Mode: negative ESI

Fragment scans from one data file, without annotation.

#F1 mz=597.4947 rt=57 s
61.9855,100.0 537.5021,41.9 59.0110,7.3 536.5007,3.5

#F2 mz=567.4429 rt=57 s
61.9891,100.0 507.4716,4.3

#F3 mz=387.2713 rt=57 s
59.0120,100.0 277.1808,18.4 291.1957,3.7

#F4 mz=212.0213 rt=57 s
96.9878,100.0 124.9855,69.3 68.9964,57.6 61.9855,45.7 162.0193,11.9 95.0097,7.0 59.0120,5.9 67.0191,4.8 110.9687,4.8 57.9733,3.5 83.0160,3.5 117.0138,3.5 162.0139,3.5 41.0022,2.4 64.9665,2.4 79.0156,2.4 89.0216,2.4 99.0044,2.4 111.0012,2.4 141.0028,2.4 151.9981,2.4

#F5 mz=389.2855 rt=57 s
59.0120,100.0 110.9731,40.6 277.1808,5.6 96.9560,4.6

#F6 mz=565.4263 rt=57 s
61.9880,100.0 505.4572,6.3 59.0133,4.2

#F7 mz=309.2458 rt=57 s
281.2532,100.0 61.9891,30.8 79.9540,20.7 96.9577,20.7 162.0267,20.7 309.2438,20.7 59.0177,10.1 150.0278,8.9 203.1555,8.9 261.0963,8.9 285.9028,8.9

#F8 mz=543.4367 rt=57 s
277.1168,100.0 283.2603,41.6 146.0802,19.2 130.0308,18.0 259.1063,11.2 217.1147,8.4 353.3112,5.7 128.0688,5.2 342.2805,4.8 282.2765,3.1 279.1103,2.9 281.2497,2.5 413.3226,2.4

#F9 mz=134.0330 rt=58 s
80.9671,100.0 79.9578,56.9

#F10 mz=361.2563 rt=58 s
59.0121,100.0 61.9878,3.8

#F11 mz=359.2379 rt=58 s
59.0144,100.0

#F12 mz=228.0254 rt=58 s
174.0185,100.0 80.9619,22.5 106.9794,20.8 79.9551,19.3 87.0091,10.9 124.0057,9.2 148.0050,7.8 82.0296,6.7 201.0294,4.9 65.9940,2.1 147.9982,2.1

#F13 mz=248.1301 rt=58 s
61.9855,100.0 80.9619,58.3 79.9576,26.0 248.1328,13.8 68.9941,9.6 184.0002,7.7 45.9894,3.9 59.0131,3.9

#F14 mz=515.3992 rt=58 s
61.9866,100.0 59.0131,9.7

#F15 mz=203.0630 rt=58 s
162.0228,100.0 57.9733,3.3 161.0136,2.8

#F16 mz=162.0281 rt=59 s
57.9734,100.0 162.0248,44.9 118.0498,10.6 115.9162,4.9 122.0123,2.3

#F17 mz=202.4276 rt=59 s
162.0266,100.0 161.0210,5.0 57.9757,4.0

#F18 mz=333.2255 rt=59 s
59.0144,100.0 269.0958,7.4

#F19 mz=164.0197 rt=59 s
59.9697,100.0 68.0129,76.3 164.0167,76.3 50.0009,30.6 66.0088,30.6 117.9172,30.6 136.9934,30.6 40.0182,15.0 109.9352,13.1 124.0088,13.1

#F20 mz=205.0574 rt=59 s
164.0185,100.0 61.9855,38.6 163.0246,8.8 59.9687,4.3 163.0192,3.9 118.0528,2.5

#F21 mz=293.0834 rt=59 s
293.0856,100.0 81.9508,15.0 131.0604,11.7 96.9602,8.7 221.1551,8.6 220.1423,8.5 57.9755,5.5 79.9551,4.9 61.9866,3.9 131.0540,2.9 236.1006,2.9 261.1122,2.9 59.0121,2.0 162.0194,2.0 57.9691,1.0 148.0152,1.0 161.0049,1.0 259.0915,1.0 77.0144,0.8 95.0166,0.8

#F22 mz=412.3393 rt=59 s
59.0121,100.0 277.1740,2.6 291.1912,2.6

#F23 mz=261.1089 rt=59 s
162.0285,100.0 163.0337,68.0 61.9924,7.5 79.9590,5.6 57.9768,3.8 118.9464,3.8 131.0654,3.8 147.0559,3.8 199.1361,3.8

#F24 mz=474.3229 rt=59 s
59.0119,100.0 474.3192,8.4 60.0152,6.6

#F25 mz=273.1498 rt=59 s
273.1491,100.0 79.9536,40.6 80.9641,3.5 61.9876,1.7 73.0334,0.8 99.0056,0.8 149.0029,0.8 236.8506,0.8

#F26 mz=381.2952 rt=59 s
381.2964,100.0 59.0110,37.0 61.9855,37.0 353.2970,27.5 96.9547,18.5 110.9732,18.5 217.0722,9.1 235.1013,9.1 283.2638,9.1 293.1625,9.1 318.1797,9.1 348.0372,9.1 363.3035,9.1 82.9534,7.9 153.0587,7.9 195.1627,7.9 248.9623,7.9 281.1168,7.9 309.3203,7.9 333.1088,7.9

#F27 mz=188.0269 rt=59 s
156.0517,100.0 188.0261,43.2 79.9513,30.9 57.9723,23.0 61.9833,23.0 80.0492,23.0 161.0084,23.0 80.9644,15.5 106.9750,7.6 54.0315,6.6 148.0152,6.6

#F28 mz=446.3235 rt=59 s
59.0130,100.0 61.9887,35.5 60.0174,11.7 144.0609,5.7 260.8664,5.7

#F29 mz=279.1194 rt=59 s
85.0284,100.0 59.0140,54.6 69.0323,33.8 57.0327,31.9 61.9876,13.7 79.0142,13.7 85.0219,13.6 71.0152,8.2 80.9641,8.2 133.0640,8.2 96.9599,5.5 67.0189,2.7

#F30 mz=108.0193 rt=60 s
42.0027,100.0
